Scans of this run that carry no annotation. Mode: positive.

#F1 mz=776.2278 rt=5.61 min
73.049 1
147.066 1
149.048 1
184.072 5
207.036 2
221.084 1
223.065 7
266.998 6
281.051 18
285.008 1
297.080 6
299.060 1
315.096 1
339.040 1
341.019 17
355.068 54
359.029 2
371.099 44
389.112 3
415.024 1
415.039 2
429.087 22
443.712 1
445.120 26
503.106 16
519.139 6
571.467 1
593.454 9
593.535 1
717.447 7
725.164 3
741.191 12
741.219 4
773.719 1
773.745 1
776.228 100

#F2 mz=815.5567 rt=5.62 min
116.970 2
184.072 10
195.035 34
195.059 2
219.175 39
233.189 14
362.143 1
362.166 4
427.020 3
428.036 4
469.358 1
599.491 2
603.023 6
604.043 3
621.047 4
632.480 2
742.486 2
749.556 2
752.544 1
753.429 2
753.508 3
754.440 2
756.451 5
756.506 2
757.540 9
757.576 6
776.503 2
797.060 2
797.610 1
798.062 2
798.510 5
798.560 10
802.544 1
804.562 3
812.943 2
815.557 100

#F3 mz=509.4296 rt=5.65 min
59.063 16
116.970 1
171.144 2
177.086 7
195.040 3
247.169 8
315.160 7
451.352 8
451.386 16
492.292 16
509.424 100

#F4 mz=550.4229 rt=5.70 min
105.072 1
147.066 1
155.014 1
195.038 1
221.082 1
253.008 1
281.047 2
356.341 4
378.411 29
396.407 1
396.426 10
403.370 1
427.004 1
451.370 1
451.384 2
476.388 7
532.407 11
532.428 8
550.420 100

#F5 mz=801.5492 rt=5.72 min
203.143 5
219.175 100
220.144 1
566.358 1
616.337 1
672.399 1
728.462 6
784.523 31
798.982 2
801.548 58

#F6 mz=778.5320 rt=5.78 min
146.982 2
184.074 1
573.484 4
595.466 14
719.457 17
776.044 1
778.531 100

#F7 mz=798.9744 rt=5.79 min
184.072 27
217.018 47
411.047 100
587.055 8
605.081 36
613.511 2
630.878 8
725.545 6
780.530 13

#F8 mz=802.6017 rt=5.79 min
203.144 3
204.146 1
219.175 100
220.179 56
619.465 3
673.405 1
729.460 4
743.456 3
785.527 27

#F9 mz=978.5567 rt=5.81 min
116.965 4
116.979 2
134.979 2
184.093 1
195.036 100
353.034 3
725.551 8
726.587 3
778.527 2
783.559 3
784.498 3
784.551 11
784.581 42
784.615 2
802.518 4
804.543 5
804.555 3
916.477 4
918.459 3
961.612 4
961.776 3
969.148 3
978.552 49

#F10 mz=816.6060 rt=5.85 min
184.073 12
185.075 2
186.077 1
518.258 1
757.551 10
758.555 100
816.602 22

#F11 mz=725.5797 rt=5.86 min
146.983 2
502.497 2
520.512 2
542.490 65
666.482 100
723.220 1

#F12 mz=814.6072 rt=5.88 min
184.074 14
756.552 100
814.605 19

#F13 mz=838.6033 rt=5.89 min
184.074 13
780.549 100
838.604 15

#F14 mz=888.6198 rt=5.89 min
184.073 10
627.536 3
628.534 20
780.568 1
827.916 2
830.564 100
888.612 18

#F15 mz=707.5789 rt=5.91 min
125.004 1
184.075 19
185.077 11
186.078 9
187.083 3
188.083 1
705.315 1
707.583 100

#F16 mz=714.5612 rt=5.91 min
125.002 2
146.978 1
184.074 45
502.500 2
520.520 2
540.799 1
542.495 28
543.505 3
573.470 3
573.497 6
666.482 39
667.504 4
703.572 100
704.567 7

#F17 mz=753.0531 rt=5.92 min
146.984 5
184.074 60
524.311 3
542.483 17
542.508 4
597.482 11
619.469 26
619.506 2
666.476 34
666.511 2
703.573 80
703.616 18
704.581 2
705.574 4
720.473 1
723.036 3
725.500 8
725.558 100
726.524 2
726.568 9
743.430 2
743.452 14
743.478 7
753.064 13

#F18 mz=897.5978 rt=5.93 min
184.074 19
703.573 100
897.599 18

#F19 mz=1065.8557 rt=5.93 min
184.075 15
542.492 5
666.478 12
667.497 1
685.538 1
701.348 1
703.565 100
704.579 10
725.547 55
726.567 6
829.553 1
886.614 1

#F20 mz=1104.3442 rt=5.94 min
184.077 18
542.487 5
542.509 2
666.470 5
666.497 12
667.472 4
703.576 98
704.526 2
704.578 10
704.642 2
706.523 1
717.576 3
722.548 1
725.555 100
726.559 20
726.589 8
727.549 3
743.464 6
778.539 6
780.532 6
780.570 8
780.596 4
781.552 3
802.535 23
802.572 4
804.527 3
806.566 3

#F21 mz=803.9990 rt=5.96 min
125.002 2
146.980 4
184.073 39
185.073 3
444.222 1
465.239 2
505.315 1
599.497 6
620.469 11
621.485 28
704.571 9
742.513 1
743.207 1
743.473 2
744.438 4
744.471 8
744.554 5
745.472 18
745.554 100
746.566 2
746.597 2
773.024 1
774.031 3
780.537 5
780.575 4
782.534 3
782.578 12
783.553 10
783.580 16
784.560 3
784.573 3

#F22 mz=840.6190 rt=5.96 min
184.074 13
782.566 100
840.618 14

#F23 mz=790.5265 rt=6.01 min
184.074 100
185.079 6
369.353 9
585.488 4
604.539 8
605.545 39
607.467 41
648.506 4
649.508 24
703.578 5
730.538 4
731.469 49
731.618 5
732.555 15
756.560 21
757.556 25
776.575 4
778.501 4
780.555 41
781.040 4
781.556 31
782.570 96
783.543 11
783.578 25
788.017 4

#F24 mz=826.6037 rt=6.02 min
184.074 17
627.524 1
768.552 100
808.620 1
826.592 56

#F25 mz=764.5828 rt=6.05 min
184.074 30
337.274 10
579.524 1
623.502 100
704.277 1
705.478 2
706.534 67

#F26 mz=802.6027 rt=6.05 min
146.983 1
184.074 18
219.175 6
220.178 3
313.274 1
597.485 3
619.468 28
743.461 30
744.552 100
785.524 1
799.966 1

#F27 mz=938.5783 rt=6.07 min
184.074 12
744.552 100
751.567 1
756.558 1
880.570 2
880.604 2
938.572 38

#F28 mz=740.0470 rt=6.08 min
146.983 1
184.074 25
535.493 1
544.508 1
545.446 1
546.531 2
551.510 1
556.511 24
557.513 6
568.505 5
569.512 1
597.496 2
597.570 1
598.483 6
598.513 2
599.502 100
666.506 2
668.492 2
669.451 1
680.498 31
681.495 7
681.528 4
692.504 5
693.482 2
725.534 1
725.566 6
726.544 3
726.571 2
727.563 8
728.516 12
728.565 4
728.594 3
738.185 1
738.216 2
738.277 1
740.048 5

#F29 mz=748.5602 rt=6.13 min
124.999 1
184.073 56
186.078 1
385.271 5
386.271 2
387.284 10
607.520 20
732.531 5
744.532 10
748.552 100

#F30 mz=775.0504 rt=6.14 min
184.077 6
208.017 1
326.971 3
448.997 4
478.331 8
522.502 5
522.528 1
550.281 7
550.341 9
551.322 2
610.960 2
684.493 7
695.470 1
745.977 5
754.528 2
775.046 100

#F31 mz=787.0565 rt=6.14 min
184.075 29
185.079 10
478.319 4
550.331 8
622.936 3
623.477 1
623.502 6
658.919 4
664.427 7
708.487 7
727.477 12
727.559 6
727.588 2
728.478 4
729.616 3
733.534 4
744.559 3
776.293 4
787.049 100

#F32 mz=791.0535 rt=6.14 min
184.074 17
287.280 1
369.352 100
386.379 4
387.370 2
404.389 27
732.549 87
733.561 17
751.548 1
791.061 2

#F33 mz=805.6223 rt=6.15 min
125.002 3
146.981 3
184.073 100
185.072 3
621.494 6
622.492 28
745.474 7
746.472 22
747.564 3
769.483 9
781.561 4
782.542 9
782.593 6
783.561 4
787.602 10
803.021 2
803.110 3

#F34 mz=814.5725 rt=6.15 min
184.074 15
550.332 2
627.518 1
628.526 1
629.543 7
673.519 2
756.521 2
756.549 6
806.563 100
814.568 31

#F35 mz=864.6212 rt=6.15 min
184.074 12
803.976 1
806.562 100
864.616 12

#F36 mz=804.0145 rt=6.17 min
125.002 3
184.073 89
185.078 10
186.079 3
599.497 2
603.559 2
621.486 10
745.482 16
745.554 7
745.589 3
780.045 1
781.519 2
782.565 79
783.571 100
784.577 51

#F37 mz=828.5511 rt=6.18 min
146.982 1
184.074 1
623.502 2
645.484 20
769.477 23
770.567 2
825.898 1
828.548 100

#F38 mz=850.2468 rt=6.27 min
125.000 4
147.068 1
166.065 1
167.057 2
184.075 20
184.856 3
184.963 2
223.063 2
250.966 1
266.995 2
281.052 8
281.069 2
297.080 5
313.275 2
341.018 11
355.071 47
371.100 25
415.024 2
429.091 19
445.119 19
478.303 1
478.332 4
496.341 8
502.335 1
503.105 8
519.109 1
519.137 1
519.154 1
526.315 3
526.342 5
577.125 2
782.572 39
792.569 1
815.195 5
815.234 8
850.249 100

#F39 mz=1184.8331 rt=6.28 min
184.074 14
621.465 4
622.467 2
745.472 5
745.513 7
746.473 5
758.539 9
758.578 18
759.566 6
759.610 3
770.559 3
780.509 4
780.548 15
781.552 6
782.568 100
783.569 29
783.607 10
792.567 6
793.600 5
794.577 8
795.528 2
795.562 3
796.589 4
804.549 93
805.509 3
805.557 46
805.591 10
805.803 2
806.570 16
807.568 3
828.504 4
828.534 7
829.530 3
829.557 5
830.555 6
1184.830 52

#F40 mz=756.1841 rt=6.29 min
125.005 3
184.074 100
185.078 11
597.485 3
738.581 4
754.173 2

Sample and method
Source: Homo sapiens
Method: positive mode QTOF
Clinical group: healthy control
Material: fasted plasma
Project: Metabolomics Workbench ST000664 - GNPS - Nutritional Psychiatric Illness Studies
